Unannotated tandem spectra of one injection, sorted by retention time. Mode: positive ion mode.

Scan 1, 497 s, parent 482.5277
strong (>30%): 254.2796 482.5292
medium (5-30%): 129.0898 149.1319 153.0937 226.2459 228.2657 254.2457 257.1830 281.1853 305.2746 317.2300 322.3542 340.2804 341.3007 376.2946 391.3702 464.5211

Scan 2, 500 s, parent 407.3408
strong (>30%): 407.3415
medium (5-30%): 184.0714 264.2678 265.2696
weak (<5%): 95.0842 111.1165 121.1023 124.9975 133.0978 200.1463 228.0975 288.2291 296.8858 308.1852 315.2679 337.2023 341.2051 375.3427

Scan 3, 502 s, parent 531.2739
strong (>30%): 119.0849 133.0644 263.1267
medium (5-30%): 103.0562 104.0626 117.0722 120.0840 129.0566 130.1625 135.0797 146.0942 247.1542 251.1234 265.1240 269.1463 270.1125 279.1321 402.8221

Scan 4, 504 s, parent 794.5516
strong (>30%): 184.0731
medium (5-30%): 104.1101 157.1190 185.0750 207.9977 222.0314 449.2908 450.2943 482.3265 495.4009 496.4083 497.4031 605.5485 606.5573 613.4681 635.5215 653.5620 791.6299

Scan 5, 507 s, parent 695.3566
strong (>30%): 184.0723 552.5063 581.2411 637.3019 638.3114
medium (5-30%): 121.0606 121.1022 148.0904 230.0892 287.3082 305.2638 376.3096 394.3248 402.3153 425.3683 582.2397 639.3104 659.2961

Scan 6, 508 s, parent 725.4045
strong (>30%): 184.0715
medium (5-30%): 125.0007 133.0862 162.0738 185.0745 203.1299 205.0867 250.1541 337.2702 339.3183 341.3077 361.2502 364.2679 373.3001 390.2695 417.3298 587.5449 659.2798

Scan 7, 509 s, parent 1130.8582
strong (>30%): 494.5660 495.5672
medium (5-30%): 191.0692 220.1634 420.3411 491.4594 492.4515 493.2812 494.3477 495.3427 496.3412 496.3723 496.5678 498.4416 500.4153 510.5518 629.6050 814.5245

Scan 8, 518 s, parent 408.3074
strong (>30%): 164.1038 178.1176 184.0719 192.1346 206.1488 250.1748 264.2663
medium (5-30%): 107.0885 123.0654 124.9963 136.0731 147.0979 150.0885 165.1098 221.1734 248.1574 249.2117 265.2679

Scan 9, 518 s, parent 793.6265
strong (>30%): 184.0722 221.1736 250.1759
medium (5-30%): 185.0765 186.0755 204.0861 220.1666 222.1796 251.1813 266.1699 362.3011 406.2932 408.3072 605.5501 606.5497
weak (<5%): 248.1638 735.4560 790.6189

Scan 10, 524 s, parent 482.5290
strong (>30%): 482.5277
medium (5-30%): 226.2472 240.2660 254.2818 258.2742 259.2796 280.2926 282.3180 286.3081 464.5134 480.5511
weak (<5%): 184.0685 193.1606 258.2328 282.2797 283.3179 309.2714 314.8550

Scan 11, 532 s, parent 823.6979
strong (>30%): 184.0722 423.3434
medium (5-30%): 155.0083 162.9634 185.0739 186.0789 235.1984 273.2188 389.0296 424.3442 425.3658 465.2531 494.5658 496.5666 538.5974 647.6297 763.5604 766.5836

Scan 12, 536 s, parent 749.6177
strong (>30%): 184.0721
medium (5-30%): 185.0771 605.5491 606.5537 709.3707
weak (<5%): 186.0736 361.2709 604.5382 711.3827 746.6135

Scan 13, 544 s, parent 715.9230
strong (>30%): 184.0725 204.0854
medium (5-30%): 126.0534 138.0550 168.0631 184.1318 270.2857 303.1974 339.3054 366.1374 378.2674 491.2567 520.5060 521.5040 528.1947 577.5126 578.5208
weak (<5%): 185.0683

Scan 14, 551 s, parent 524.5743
strong (>30%): 524.5731
medium (5-30%): 109.0995 123.0483 155.0134 156.0720 168.0681 183.0976 191.1793 211.0915 238.1774 240.2034 254.2426 268.3023 282.3187 312.9743 350.3745 464.5158 522.5989

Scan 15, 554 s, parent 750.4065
strong (>30%): 184.0718
medium (5-30%): 124.9984 185.0759 361.2722 605.5457 606.5547 607.5522 709.3812 710.3829 711.3763 748.6109
weak (<5%): 186.0755 203.1767 362.2674 364.2596 604.3051 694.5071 712.3903

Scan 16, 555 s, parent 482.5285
strong (>30%): 482.5290
medium (5-30%): 226.2508 254.2478 254.2803 258.2759 464.5106 465.5316
weak (<5%): 97.1048 121.1022 142.0333 149.0208 172.1148 230.2468 231.2667 255.2843 259.2718 286.3083 480.3727

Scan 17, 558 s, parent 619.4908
strong (>30%): 211.0853 619.4866
medium (5-30%): 139.1136 149.0814 197.0784 208.0006 226.1170 267.2676 286.3070 301.0514 321.2400 322.2361 339.2495 370.3444 417.1874 421.3433 546.0074 617.4819

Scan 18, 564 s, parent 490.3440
strong (>30%): 361.1913 417.2538
medium (5-30%): 305.1298 362.1952 418.2565 473.3171
weak (<5%): 166.0920 212.1411 249.0651 335.3732 361.1143 363.1953 363.2504 419.2589 431.2996 432.3062 472.2600 474.3221

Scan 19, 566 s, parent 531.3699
strong (>30%): 361.1909 417.2542
medium (5-30%): 184.0806 195.1271 229.1435 234.1508 254.3026 267.1518 277.1496 319.2299 358.2339 362.1932 376.2828 420.9153 473.3209 489.3640 491.3758 495.3090

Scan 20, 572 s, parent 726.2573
strong (>30%): 184.0709 337.2708 683.2339 684.2335 685.2385
medium (5-30%): 125.1298 184.1131 211.0858 280.2661 312.3417 338.2751 339.2881 413.2659 424.2545 510.5524 686.2228 687.2587 723.7469

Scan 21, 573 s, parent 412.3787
strong (>30%): 132.1013 410.4703
medium (5-30%): 95.0884 109.0991 121.0804 121.1045 133.1076 149.0282 163.1132 174.0538 174.1457 190.0950 231.1007 242.2875 259.1825 281.1619 301.1389 337.2069

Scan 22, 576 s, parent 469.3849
strong (>30%): 469.3867
medium (5-30%): 103.0542 120.0803 123.1191 165.1609 166.0860 167.1416 184.0737 194.1953 225.7917 226.2511 244.2573 254.2801 268.3006 301.1368 322.3571 406.4442 426.3739

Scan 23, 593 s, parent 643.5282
strong (>30%): 643.5259
medium (5-30%): 101.0600 120.9666 123.0393 132.1010 151.1053 227.1389 260.1765 264.2313 308.2233 354.3676 487.3230 501.3941 510.5612 511.5559 512.5707 641.4532 641.5326

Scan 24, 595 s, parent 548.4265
strong (>30%): 282.2769 548.4206
medium (5-30%): 127.1412 169.0875 254.2444 254.2772 271.1787 279.1919 283.2801 284.2835 295.1584 308.0873 310.3140 431.3590 433.3240 511.5665 532.5420 533.5461

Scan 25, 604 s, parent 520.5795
strong (>30%): 518.4548 520.5784
medium (5-30%): 118.0828 140.1445 168.1763 254.2440 282.2728 282.3133 284.2551 324.3150 338.3067 463.5054 464.5168 482.5308 492.3040 517.4202 517.4456 518.4042

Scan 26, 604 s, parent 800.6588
strong (>30%): 184.0726
medium (5-30%): 164.0072 185.0738 186.0784 252.2615 253.2703 264.2664 282.2864 286.3065 356.3517 482.5411 590.5854 602.5881 603.5856 604.5991 620.5995 621.6055 782.6436

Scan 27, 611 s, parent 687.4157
strong (>30%): 549.4863 617.5120 618.5142 687.4158
medium (5-30%): 124.1201 135.0798 155.0085 165.0895 193.1773 256.9601 260.1630 311.2607 319.2182 460.4124 521.1539 619.5317 644.2986 685.4595

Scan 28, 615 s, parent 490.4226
strong (>30%): 98.1045 165.1645 166.0841 179.1807 191.1078 208.1328 236.1385 273.0547 312.3223 335.2897 446.3636 447.2965 487.3743 488.3095 488.4134 488.4420 488.4838 490.4225

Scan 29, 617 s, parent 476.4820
strong (>30%): 476.4817
medium (5-30%): 121.1000 133.1069 189.1095 198.0089 319.2157 323.2167 355.1965 361.2692 378.2443 389.3276 413.2180 430.3275 431.2723 442.3474 473.3449 473.3925 474.3916

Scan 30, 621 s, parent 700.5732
strong (>30%): 184.0721
medium (5-30%): 264.2674 520.5110 521.5112
weak (<5%): 185.0731 265.2707 266.2818 282.2768 339.2886 502.4972 682.5661

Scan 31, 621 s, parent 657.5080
strong (>30%): 657.5084
medium (5-30%): 95.0863 118.0852 124.0880 125.1300 217.1069 259.2821 260.1643 270.1752 307.2232 333.2838 336.1862 338.3511 379.2122 389.2303 654.4807 654.5628 655.4858

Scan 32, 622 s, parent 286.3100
strong (>30%): 146.0584 147.0698 172.0682 175.0620 176.0683 186.0537 186.0920 186.1499 188.0713 202.0841
medium (5-30%): 130.0640 149.0793 153.1135 160.0784 203.0905 226.1325 245.1304 268.1334

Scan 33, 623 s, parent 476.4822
strong (>30%): 476.4809
medium (5-30%): 108.0782 125.1608 184.0806 190.2403 205.1038 226.2504 249.1522 259.1312 264.2766 265.1758 339.1444 363.3277 393.2639 419.2612 431.2848 435.3562 456.4263

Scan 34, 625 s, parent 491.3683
strong (>30%): 105.0759 125.1342 137.0530 147.1124 187.0349 242.2949 268.2665 286.3186 312.3226 320.3277 443.3710 453.3244 472.4501 476.4858 489.3439 489.3894 489.4300 491.3682

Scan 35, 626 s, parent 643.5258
strong (>30%): 643.5254
medium (5-30%): 123.1155 211.0797 229.0862 237.1872 247.2072 258.2757 260.1592 261.1703 264.2700 275.0816 362.2787 434.3326 438.4980 501.3807 510.5582 641.4662 641.4742

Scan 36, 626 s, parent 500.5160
strong (>30%): 500.5170
medium (5-30%): 95.0861 113.0948 135.1174 163.1486 212.1092 253.1942 255.2903 269.3061 270.2791 287.3130 330.2234 376.7108 408.3869 457.3541 484.4834 497.5479 498.5480

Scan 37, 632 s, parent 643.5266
strong (>30%): 279.1104 643.5260
medium (5-30%): 133.1024 141.0708 147.1172 159.0781 167.0953 216.1440 223.0568 260.1623 271.2056 272.2037 274.9532 281.1201 335.1708 335.2114 641.4815 641.5259

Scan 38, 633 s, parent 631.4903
strong (>30%): 629.4753 631.4913
medium (5-30%): 125.0830 163.1563 176.0676 190.1251 191.1709 205.1608 251.2401 259.2336 260.1613 282.3130 349.3351 375.2415 441.2499 628.4984 629.5893 629.6230

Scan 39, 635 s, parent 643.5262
strong (>30%): 279.1140 643.5244
medium (5-30%): 132.1019 147.1195 166.0945 216.1467 223.0651 251.1359 271.2080 280.1164 286.3085 295.2163 329.2487 335.1787 356.2274 510.5576 591.3568 596.5941

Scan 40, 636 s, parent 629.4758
strong (>30%): 629.4735
medium (5-30%): 107.0845 203.1840 272.1653 277.2208 314.2751 315.2752 317.2408 318.2117 339.2876 340.3650 341.3045 367.3558 372.3334 492.5537 585.2969 626.6055 627.4799

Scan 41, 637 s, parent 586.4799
strong (>30%): 586.4823
medium (5-30%): 124.0846 132.1021 147.1149 166.0972 282.3098 403.3572 584.5970
weak (<5%): 137.1345 225.2185 264.2473 264.2597 269.3064 279.2287 286.3075 338.3068 555.4834 572.5831

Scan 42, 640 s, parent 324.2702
strong (>30%): 324.2705
medium (5-30%): 99.0460 102.0939 114.0164 116.0568 133.0979 138.0766 161.0885 164.0413 190.0348 199.0707 209.2414 210.1251 240.2682 284.2874 286.3084 294.7661 322.3130

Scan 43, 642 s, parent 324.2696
strong (>30%): 324.2707
medium (5-30%): 100.0208 112.0202 125.0853 126.0409 127.1480 128.0519 131.0873 150.1296 198.0986 222.0998 227.1468 240.2681 255.1403 284.1532 286.3087 306.1644 322.1774

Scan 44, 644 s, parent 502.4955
strong (>30%): 500.5192 502.4944
medium (5-30%): 95.0822 124.0890 132.1031 132.8318 148.1147 149.1277 171.1409 173.1336 257.2274 258.2806 280.2589 293.2115 461.4318 499.4031 500.4109 500.4718

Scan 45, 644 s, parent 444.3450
strong (>30%): 174.0538 412.3227
medium (5-30%): 162.0556 175.0573 188.0681 413.3257 442.3450
weak (<5%): 101.0421 103.1228 111.1143 132.1031 149.1252 159.1640 192.0211 202.0926 269.8480 385.3487 423.4723

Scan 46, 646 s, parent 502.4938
strong (>30%): 500.5157
medium (5-30%): 100.0750 109.0990 120.0389 124.0842 125.1093 163.1482 205.1744 241.2172 255.2156 272.2953 279.2144 364.0772 445.2664 446.3904 446.4184 458.3780 467.4324

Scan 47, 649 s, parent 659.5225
strong (>30%): 657.5065 659.5197
medium (5-30%): 96.9226 105.9763 113.1306 119.0849 124.0844 141.0895 181.0934 204.1339 258.2803 260.1602 319.2224 339.1915 485.4004 623.5198 653.8662 656.4868

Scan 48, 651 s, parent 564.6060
strong (>30%): 264.2658 282.3112 520.5783 564.6102
medium (5-30%): 109.0998 118.0870 254.2801 265.2706 268.2944 282.2756 283.3177 284.2898 287.3114 408.3569 503.4384 561.5125 562.5220 562.5990

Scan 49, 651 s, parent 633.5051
strong (>30%): 377.2730 631.4905 633.5050
medium (5-30%): 170.0530 187.1001 205.1522 265.2664 266.2840 268.2860 271.1100 319.2245 321.2374 354.1931 389.2609 510.5559 585.4813 631.3943 631.5590

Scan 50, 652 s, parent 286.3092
strong (>30%): 175.0606
medium (5-30%): 106.0826 107.0677 146.0531 147.0685 161.1006 163.0544 171.0652 174.0604 176.0653 185.1038 186.0553 186.2225 187.0563 188.0698 226.1407 231.1454 246.0517

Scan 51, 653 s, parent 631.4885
strong (>30%): 631.4901
medium (5-30%): 132.1017 133.1021 166.0455 221.0074 241.1032 287.3088 314.2725 317.2469 319.2225 320.2316 349.2488 351.1685 355.0759 628.5798 629.4696 629.5300 629.5812

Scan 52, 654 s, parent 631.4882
strong (>30%): 631.4901
medium (5-30%): 98.0964 109.0763 124.0865 151.0831 269.1131 292.2076 313.2711 317.2084 319.2237 320.2280 321.2426 479.4182 510.5753 628.6086 629.5612 629.6138 629.6577

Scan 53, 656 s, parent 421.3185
strong (>30%): 421.3192
medium (5-30%): 94.0693 98.0966 131.0873 133.0909 149.0234 187.1492 193.0805 197.0898 203.0337 252.2653 268.2993 283.0017 284.2942 285.2937 373.3120 419.3143 419.3957

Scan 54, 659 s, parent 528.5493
strong (>30%): 525.6040 528.5472
medium (5-30%): 158.9648 233.0845 242.2134 272.2899 273.3017 284.3257 297.3486 463.2191 480.5103 481.5085 486.5162 507.5728 525.2462 526.5338 526.5810 526.6185

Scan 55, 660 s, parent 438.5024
strong (>30%): 438.5032
medium (5-30%): 97.1030 153.0545 183.0655 214.2532 242.2821 252.2718 349.1981
weak (<5%): 111.0872 169.1213 176.0600 179.1037 241.2276 267.0473 295.1487 354.2198 398.1720 436.3481

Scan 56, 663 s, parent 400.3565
strong (>30%): 400.3588
medium (5-30%): 111.1124 114.0919 125.0031 125.0965 130.1604 181.0805 184.0727 195.1024 280.1731 299.2336 357.2719 384.3318 385.3336
weak (<5%): 133.0979 226.0518 343.1875 356.3068

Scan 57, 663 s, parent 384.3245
strong (>30%): 384.3244
medium (5-30%): 119.0808 123.1145 125.0943 127.1167 187.0977 202.1200 212.2337 213.1241 214.2574 269.2478 291.0442 297.1808 312.3242 329.1700 380.1533 381.3402 382.4363

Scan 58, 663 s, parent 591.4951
strong (>30%): 264.2667
medium (5-30%): 107.0865 252.2668 265.2753 274.2683 277.2161 280.2389 282.2792 284.2841 353.3635 480.5305 531.4678 532.4900 543.5263 588.5092 589.4431 589.4914 591.4902

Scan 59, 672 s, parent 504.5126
strong (>30%): 504.5143
medium (5-30%): 103.0380 111.0808 129.0717 151.0761 159.0938 195.1744 242.2863 253.1342 254.2551 265.2697 267.1217 268.2585 268.2924 269.2638 316.1968 501.5101 502.5405

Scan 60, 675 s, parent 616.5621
strong (>30%): 616.5637
medium (5-30%): 150.1036 165.1605 263.2527 305.2114 336.1814 354.3572 357.0642 375.1340 459.4945 540.8262 553.0952 557.4570 572.5628 613.4402 613.6043 614.3494 614.5071

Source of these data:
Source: Homo sapiens
Instrument: maXis
Treatment: culture in medium at set pH
Material: cystic fibrosis sputum
Clinical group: cystic fibrosis
Dose: pH 5.5
Title: WinCF pH Experiment Dec 2015
